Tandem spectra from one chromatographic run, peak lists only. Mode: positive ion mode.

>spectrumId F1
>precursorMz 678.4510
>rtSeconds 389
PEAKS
92.052|56
95.047|55
124.082|63
133.086|95
161.130|97
170.099|56
237.153|50
247.217|53
252.057|50
252.999|54
261.001|50
269.147|61
308.728|51
317.692|58
352.745|64
353.175|73
387.383|57
414.280|53
423.279|57
449.762|61
462.837|50
535.123|50
553.363|60
600.469|100
658.875|51
669.408|53
669.936|65
678.443|69

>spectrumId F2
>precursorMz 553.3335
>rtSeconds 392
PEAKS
89.059|37
136.075|44
151.074|41
173.106|34
191.165|40
221.135|40
227.205|36
279.163|33
285.177|40
291.198|34
293.203|38
343.152|35
347.204|31
361.215|31
366.238|30
386.237|31
393.225|42
400.717|33
405.222|33
409.383|35
443.176|36
479.319|71
483.279|45
497.808|33
533.364|41
551.329|35
551.344|35
553.334|100

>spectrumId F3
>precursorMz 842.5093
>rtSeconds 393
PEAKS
133.086|28
134.084|30
150.135|28
163.059|36
169.105|30
171.105|28
187.116|28
189.109|32
227.130|100
228.132|54
245.138|98
246.143|29
255.170|30
257.117|29
285.337|27
313.274|60
313.297|30
435.273|40
483.367|61
501.386|60
595.373|33
639.336|28
653.315|27
656.317|32
678.740|38
824.523|40
839.455|38
840.438|27

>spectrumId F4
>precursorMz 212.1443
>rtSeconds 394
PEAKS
105.034|28
107.079|5
123.118|19
133.091|33
135.103|14
153.090|21
159.010|22
170.088|25
194.993|17
195.021|12
197.109|24
212.146|100

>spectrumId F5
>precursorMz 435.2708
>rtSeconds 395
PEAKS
117.071|54
117.123|18
153.092|30
155.093|29
157.083|38
173.106|37
193.058|50
202.108|43
209.117|38
217.148|38
239.130|34
247.202|32
263.154|27
263.241|35
291.228|50
297.799|34
307.255|32
333.140|36
359.241|31
371.289|26
375.156|49
375.191|29
383.262|35
397.294|35
415.208|22
417.349|26
433.193|41
435.271|100

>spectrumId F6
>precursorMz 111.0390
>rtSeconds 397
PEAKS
88.024|97
99.014|100

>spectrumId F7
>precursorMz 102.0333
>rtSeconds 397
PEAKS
79.019|64
88.024|100
97.030|65

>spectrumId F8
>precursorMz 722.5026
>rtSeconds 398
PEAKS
102.064|39
116.022|42
131.076|49
164.152|30
168.152|49
184.072|100
184.107|39
235.132|34
245.122|33
247.209|63
253.034|40
265.202|33
284.328|65
288.200|30
292.206|40
313.109|40
330.724|36
346.019|32
475.227|33
505.350|32
580.344|33
599.264|33
674.081|37
686.427|30
702.372|32
707.376|32
716.494|40
722.508|72

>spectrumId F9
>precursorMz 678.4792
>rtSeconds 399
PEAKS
105.070|63
133.105|59
135.124|46
147.101|55
177.113|46
187.097|55
243.143|47
282.200|53
291.230|87
292.237|80
316.212|48
317.260|60
319.253|54
325.212|45
329.243|58
349.196|48
376.177|45
393.219|53
419.321|55
451.322|53
535.289|47
543.697|53
597.363|47
603.344|55
623.451|64
659.273|46
662.444|100
676.456|54

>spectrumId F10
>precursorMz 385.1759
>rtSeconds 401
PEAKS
121.067|41
149.097|24
171.137|16
177.089|37
179.174|35
210.194|6
217.197|28
249.058|38
261.043|23
285.177|21
314.183|31
319.111|22
333.187|26
353.320|30
365.284|16
365.694|20
367.327|14
368.337|17
369.204|26
382.045|21
383.185|31
383.207|35
385.179|100

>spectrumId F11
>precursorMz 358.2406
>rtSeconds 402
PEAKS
111.117|72
125.136|89
159.112|80
163.076|65
170.877|31
209.063|70
220.937|36
235.171|43
263.147|91
265.250|64
268.241|100
278.104|58
313.116|72
338.279|78
340.165|31
341.206|78
356.286|69
356.355|65

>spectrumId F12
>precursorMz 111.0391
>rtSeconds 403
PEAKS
77.998|17
87.002|73
88.021|58
91.023|19
97.027|78
100.033|100
105.095|46
107.013|63

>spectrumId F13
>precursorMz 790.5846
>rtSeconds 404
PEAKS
110.992|38
133.086|34
175.096|31
177.113|53
180.142|34
189.163|35
200.115|35
241.144|35
271.268|27
277.038|34
299.076|30
323.211|29
324.298|29
364.209|41
415.175|35
434.207|29
450.074|29
503.345|50
526.198|29
534.273|33
547.351|39
650.589|39
730.326|35
732.433|33
758.425|33
776.545|33
787.477|44
790.580|100

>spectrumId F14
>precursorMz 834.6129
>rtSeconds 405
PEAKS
88.901|43
89.057|46
99.111|43
111.115|36
113.134|60
131.073|64
133.086|36
176.103|43
177.110|89
196.127|44
221.145|56
239.102|40
257.151|40
269.183|36
285.331|36
325.237|40
339.402|36
395.169|37
465.321|38
497.240|37
530.337|50
556.378|60
620.342|45
684.859|52
687.119|39
691.414|50
817.976|37
834.606|100

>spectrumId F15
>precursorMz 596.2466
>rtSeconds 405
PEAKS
127.112|38
133.084|33
149.059|100
163.073|74
164.080|37
175.092|44
193.087|49
211.091|32
220.246|36
222.123|38
224.155|32
255.999|35
277.144|37
307.196|50
317.206|32
341.098|99
342.103|35
399.710|39
407.298|33
415.247|42
417.324|35
430.768|38
539.242|32
575.755|36
588.880|35
593.375|58
594.344|33
594.384|53

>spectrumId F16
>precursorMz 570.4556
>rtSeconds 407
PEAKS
89.061|21
113.128|15
126.030|16
133.086|25
177.108|30
178.109|19
203.124|17
271.255|21
277.138|18
283.260|18
299.039|19
320.743|14
354.214|14
362.728|23
371.228|14
390.276|15
392.668|15
411.098|15
443.181|14
487.418|14
498.771|19
519.358|14
537.868|14
553.429|32
567.413|15
567.898|14
568.434|20
570.458|100

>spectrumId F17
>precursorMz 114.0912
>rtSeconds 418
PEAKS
113.075|4
113.098|12
113.962|15
114.092|100

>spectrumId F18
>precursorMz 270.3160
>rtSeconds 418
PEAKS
193.085|31
203.028|18
227.108|21
247.230|17
270.319|100

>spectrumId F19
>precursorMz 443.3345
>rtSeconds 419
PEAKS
120.988|6
123.116|6
133.084|5
135.119|8
155.138|5
175.137|6
179.074|6
180.993|7
183.959|6
191.151|7
234.230|6
259.030|10
261.036|6
263.244|8
276.162|9
315.106|6
329.186|6
340.708|8
341.251|6
347.185|5
365.276|7
377.215|5
389.162|5
392.679|5
393.192|5
409.298|7
427.313|6
443.335|100

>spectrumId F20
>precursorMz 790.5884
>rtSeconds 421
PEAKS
89.059|17
90.064|19
111.046|16
118.093|13
133.083|22
140.077|17
143.047|17
175.113|15
177.071|13
177.106|13
177.123|14
184.074|14
203.130|13
213.164|14
229.162|13
240.090|13
279.233|13
306.201|15
321.131|13
369.269|15
409.081|14
609.837|14
613.377|13
700.935|13
733.505|14
753.359|15
783.034|18
790.589|100

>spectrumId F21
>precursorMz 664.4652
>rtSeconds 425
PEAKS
95.086|25
109.096|23
137.135|24
155.138|23
173.117|23
191.104|23
197.095|23
200.135|23
201.168|23
231.148|26
255.224|33
283.270|23
299.204|30
305.161|22
335.281|25
341.229|22
373.226|26
375.919|23
485.336|25
619.329|23
621.359|23
640.553|26
647.434|31
648.375|25
656.087|29
661.238|25
661.389|31
664.462|100

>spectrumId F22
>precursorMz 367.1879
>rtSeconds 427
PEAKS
114.056|57
115.109|40
142.879|51
142.940|87
143.948|48
154.132|44
155.145|19
165.093|40
177.004|45
178.008|50
179.164|5
195.016|41
320.302|37
325.203|63
329.283|34
343.712|37
349.322|30
351.298|46
352.368|63
353.115|7
364.229|52
365.131|35
365.246|23
367.191|100

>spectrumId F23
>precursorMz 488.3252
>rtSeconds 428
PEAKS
135.082|47
141.166|53
163.079|59
173.135|37
177.118|34
195.118|30
215.128|44
221.029|43
225.108|44
260.208|35
293.261|54
296.209|42
307.182|44
311.265|43
318.171|34
323.186|47
328.245|53
329.312|52
338.137|42
391.341|100
392.341|40
393.338|30
412.220|40
412.272|36
431.321|37
453.366|42
458.370|49
486.279|47

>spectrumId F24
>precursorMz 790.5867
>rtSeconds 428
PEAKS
118.087|33
131.067|33
133.082|33
137.095|28
149.095|34
175.108|27
227.237|30
259.090|29
308.885|34
351.209|30
368.223|30
391.302|36
420.291|30
427.235|31
445.330|31
449.291|34
465.330|31
477.302|38
623.427|29
659.381|30
663.932|28
692.461|30
694.335|35
717.479|29
747.489|41
775.555|28
785.980|39
790.588|100

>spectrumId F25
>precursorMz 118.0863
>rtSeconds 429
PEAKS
108.286|17
118.086|100

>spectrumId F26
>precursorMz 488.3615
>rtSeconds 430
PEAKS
95.053|33
111.120|28
169.081|26
193.110|33
197.134|21
197.159|34
209.137|38
217.144|32
235.086|23
249.118|23
262.120|26
287.930|25
303.161|22
331.205|23
333.187|31
339.047|33
405.322|36
430.236|26
437.340|26
453.311|24
455.336|28
472.354|26
473.357|35
480.943|22
485.339|28
486.332|27
486.434|21
488.363|100

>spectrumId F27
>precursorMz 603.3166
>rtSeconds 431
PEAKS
95.047|8
110.068|9
129.053|8
173.096|7
177.092|7
181.119|7
210.133|9
249.112|7
256.082|7
296.685|8
305.210|7
320.689|7
340.176|9
359.219|8
379.210|7
435.318|7
443.361|8
456.295|8
479.358|7
483.361|11
484.354|8
485.361|6
514.111|7
517.325|7
520.241|6
521.271|7
587.395|7
603.316|100

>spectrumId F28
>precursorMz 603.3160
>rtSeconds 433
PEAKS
111.113|15
133.082|20
157.093|12
227.141|12
233.145|12
261.113|15
261.146|13
277.174|12
289.139|13
307.269|15
334.208|18
347.256|21
360.909|13
365.140|13
385.294|19
389.240|13
397.310|15
399.751|12
425.208|12
428.234|12
463.817|34
483.364|15
506.401|12
523.444|17
524.412|12
551.415|15
569.467|14
603.313|100

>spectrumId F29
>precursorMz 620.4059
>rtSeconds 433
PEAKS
89.061|18
134.992|18
141.168|20
163.073|15
170.094|17
177.113|15
197.223|15
264.142|21
291.945|17
301.174|16
319.246|15
329.312|16
355.255|14
367.251|15
411.251|15
428.502|15
435.256|15
435.329|17
513.417|15
523.421|76
524.427|22
538.440|16
540.065|17
540.446|100
541.454|49
568.396|15
602.251|15
617.471|16

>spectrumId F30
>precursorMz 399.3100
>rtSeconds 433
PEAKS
99.044|48
149.097|50
175.013|61
179.183|32
187.110|58
214.123|50
227.075|53
270.192|44
271.167|42
281.216|38
287.145|43
293.301|46
309.794|49
311.294|100
312.294|73
313.289|37
338.345|26
341.295|29
357.356|66
365.353|29
368.219|36
379.253|35
382.259|56
383.330|65
392.223|73
396.427|40
397.338|22
399.309|79

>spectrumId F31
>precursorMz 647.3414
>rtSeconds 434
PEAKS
95.082|3
119.087|4
127.114|3
133.093|3
133.121|3
134.909|3
149.128|3
177.049|3
191.107|3
199.149|3
239.080|3
259.001|3
265.096|3
287.155|3
287.185|3
313.109|3
345.983|3
359.223|3
384.298|3
391.270|3
433.272|3
457.335|4
527.387|8
528.397|4
540.957|3
547.333|4
645.427|5
647.344|100

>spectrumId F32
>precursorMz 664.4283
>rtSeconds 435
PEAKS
91.097|29
133.085|27
178.125|25
185.104|28
195.124|26
199.154|27
237.169|36
269.203|23
271.095|28
296.137|24
309.168|25
327.137|30
330.251|34
335.204|33
337.114|26
371.224|26
372.220|24
445.363|28
487.378|31
519.330|31
567.446|39
567.557|28
584.468|100
585.476|60
585.571|38
627.459|25
637.312|26
662.394|38

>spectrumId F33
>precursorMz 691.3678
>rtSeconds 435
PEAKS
133.089|5
151.113|6
171.098|6
177.047|5
219.141|6
235.205|5
249.159|6
251.159|5
267.022|6
277.220|5
322.222|5
337.165|5
379.156|5
392.203|5
423.202|5
431.313|5
434.278|5
457.247|5
571.421|12
573.426|5
591.425|7
611.451|7
655.420|6
674.428|6
688.550|5
689.420|8
689.462|8
691.369|100

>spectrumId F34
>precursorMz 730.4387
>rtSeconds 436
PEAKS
81.069|13
152.969|15
169.105|14
171.135|10
173.135|11
207.061|12
219.100|11
221.117|11
227.129|10
265.161|12
347.997|13
367.179|12
415.233|13
433.347|10
466.682|12
503.274|14
505.386|11
520.314|11
541.355|10
583.361|11
633.454|100
634.454|55
635.464|23
637.648|11
676.448|11
682.381|10
696.526|11
713.549|11

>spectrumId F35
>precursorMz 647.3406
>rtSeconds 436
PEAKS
97.099|19
99.111|20
136.142|20
137.130|20
140.067|22
167.074|21
179.167|21
190.097|20
268.170|25
269.151|25
269.196|28
317.175|19
331.951|20
336.177|22
337.249|19
405.231|26
461.299|25
461.367|20
503.315|27
523.361|26
530.329|23
536.191|21
570.416|24
595.441|23
609.444|22
615.426|20
645.195|21
647.342|100

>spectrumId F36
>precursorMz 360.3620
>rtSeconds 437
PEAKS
91.051|16
120.960|17
122.099|10
142.981|15
164.076|17
182.017|12
195.024|15
238.948|15
244.182|11
260.837|12
263.270|3
268.303|44
269.304|11
269.327|9
269.829|7
289.027|12
303.230|11
329.702|15
350.207|10
358.176|14
360.366|100

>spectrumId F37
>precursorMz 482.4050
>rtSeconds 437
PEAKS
89.059|28
140.072|27
145.097|34
151.111|30
167.110|28
176.093|26
223.061|72
224.061|51
225.041|45
239.145|28
251.235|29
267.123|31
267.994|29
271.262|26
281.050|26
281.096|33
297.083|35
301.060|28
364.305|29
424.814|30
430.100|27
434.253|28
441.299|30
447.346|32
465.374|100
465.454|26
475.254|32
482.401|55

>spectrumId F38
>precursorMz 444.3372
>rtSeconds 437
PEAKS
95.086|26
141.095|25
151.148|18
157.093|22
167.071|31
171.101|20
173.130|16
221.191|27
233.085|17
257.142|24
282.214|15
285.204|26
289.203|21
316.234|16
319.843|18
325.195|19
325.306|15
337.209|31
341.196|17
351.220|17
386.269|16
387.135|23
394.261|15
404.675|15
425.355|31
426.311|21
441.471|27
444.337|100

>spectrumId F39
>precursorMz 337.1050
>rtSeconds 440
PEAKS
98.981|26
109.098|39
137.130|18
184.164|27
184.882|11
204.009|41
221.123|25
254.044|14
278.261|27
278.855|59
291.157|46
308.840|26
332.991|4
337.107|100

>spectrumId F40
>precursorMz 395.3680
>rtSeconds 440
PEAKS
99.080|58
101.067|45
105.071|37
107.068|40
159.115|36
171.114|41
185.128|48
247.236|53
248.090|43
261.110|49
267.276|47
271.167|20
277.293|59
285.255|25
297.185|28
301.291|36
310.316|46
325.170|36
349.193|25
349.698|40
358.278|35
377.306|51
377.321|63
377.336|78
379.373|63
393.298|47
393.393|12
395.373|100

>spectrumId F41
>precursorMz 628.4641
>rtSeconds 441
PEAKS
99.044|68
123.116|60
133.089|75
137.139|85
147.111|61
165.093|69
169.198|62
177.128|69
215.140|65
218.201|74
223.111|59
243.171|65
250.888|79
253.167|61
283.180|62
321.117|68
337.132|59
365.653|69
381.719|75
411.369|59
419.313|68
441.254|60
449.388|66
466.330|67
500.322|74
568.415|64
625.330|68
626.423|100

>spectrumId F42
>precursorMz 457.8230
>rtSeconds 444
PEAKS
89.061|49
99.117|48
122.099|39
133.084|41
141.163|42
166.096|41
210.118|53
219.933|50
237.169|39
249.222|47
254.217|46
259.122|40
283.250|47
308.225|40
340.205|81
348.713|39
351.197|40
355.757|50
362.943|45
365.709|39
447.317|47
447.842|42
449.307|68
449.812|100
450.306|48
455.336|39
455.378|44
457.829|42

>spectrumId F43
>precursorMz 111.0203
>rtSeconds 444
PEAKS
89.506|61
97.009|46
98.512|91
99.535|55
108.518|100
108.534|58
109.513|62

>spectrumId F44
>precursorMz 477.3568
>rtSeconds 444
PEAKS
89.061|70
133.089|48
141.161|51
155.101|48
177.092|46
184.074|57
206.124|41
213.155|57
226.102|46
231.137|43
231.948|48
246.118|43
265.160|46
308.225|68
317.699|55
328.897|45
334.196|54
345.106|40
362.232|65
370.737|100
374.271|47
402.797|51
409.181|46
433.358|44
468.842|56
469.373|41
470.218|53
471.326|45

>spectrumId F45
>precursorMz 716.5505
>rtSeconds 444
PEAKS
95.088|28
123.953|29
133.086|29
149.138|31
155.108|29
177.119|62
199.073|25
213.115|29
219.209|25
227.124|30
259.090|25
321.238|33
345.195|25
349.236|25
417.235|25
425.252|26
445.258|33
447.144|27
452.316|26
465.326|29
474.326|30
503.298|38
507.304|25
521.384|29
682.468|29
695.490|25
714.880|29
716.553|100

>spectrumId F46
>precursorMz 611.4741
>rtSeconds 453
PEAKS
89.060|64
113.020|49
133.084|69
163.148|56
171.117|46
177.114|62
178.130|43
201.044|58
219.118|41
240.155|41
249.150|41
257.994|44
272.202|43
283.268|40
285.277|44
309.189|73
341.894|45
351.179|41
409.753|51
411.211|58
421.306|41
427.357|46
435.385|59
567.453|39
579.306|41
595.824|39
601.408|46
611.467|100

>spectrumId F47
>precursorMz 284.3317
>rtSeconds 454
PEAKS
95.084|23
123.112|15
153.164|23
164.160|26
166.058|24
195.177|22
219.212|20
225.225|18
238.227|23
241.271|18
247.246|18
250.208|15
262.236|17
284.331|100

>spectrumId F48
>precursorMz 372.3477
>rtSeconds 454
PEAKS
93.067|55
95.082|73
106.087|100
164.150|52
179.034|52
207.067|45
221.194|49
223.132|50
271.124|54
289.200|41
291.276|66
311.301|42
312.294|72
315.199|38
323.659|47
325.102|49
337.326|41
337.381|50
342.722|71
353.190|39
354.304|50
357.289|39
370.262|54
370.302|81
370.382|55

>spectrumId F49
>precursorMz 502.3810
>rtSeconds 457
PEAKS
111.044|3
134.109|4
153.868|3
176.130|4
189.117|3
200.011|3
205.075|4
227.126|2
233.112|3
244.058|4
257.225|3
263.167|4
283.244|3
311.283|3
313.239|3
369.159|3
415.156|3
432.144|5
432.313|3
465.570|3
466.339|3
469.344|3
482.403|4
485.209|3
498.279|3
499.287|3
500.145|3
502.381|100

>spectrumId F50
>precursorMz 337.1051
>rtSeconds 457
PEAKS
149.061|37
217.822|17
277.062|35
295.307|13
298.163|36
313.064|48
319.083|27
325.187|41
335.161|31
337.107|100

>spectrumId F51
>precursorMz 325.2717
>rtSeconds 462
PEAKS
126.054|9
126.143|24
135.124|23
140.068|20
147.116|19
170.800|3
232.866|19
267.272|19
307.228|13
311.034|24
311.297|26
323.212|24
325.271|100

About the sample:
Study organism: Homo sapiens
MS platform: maXis
Preparation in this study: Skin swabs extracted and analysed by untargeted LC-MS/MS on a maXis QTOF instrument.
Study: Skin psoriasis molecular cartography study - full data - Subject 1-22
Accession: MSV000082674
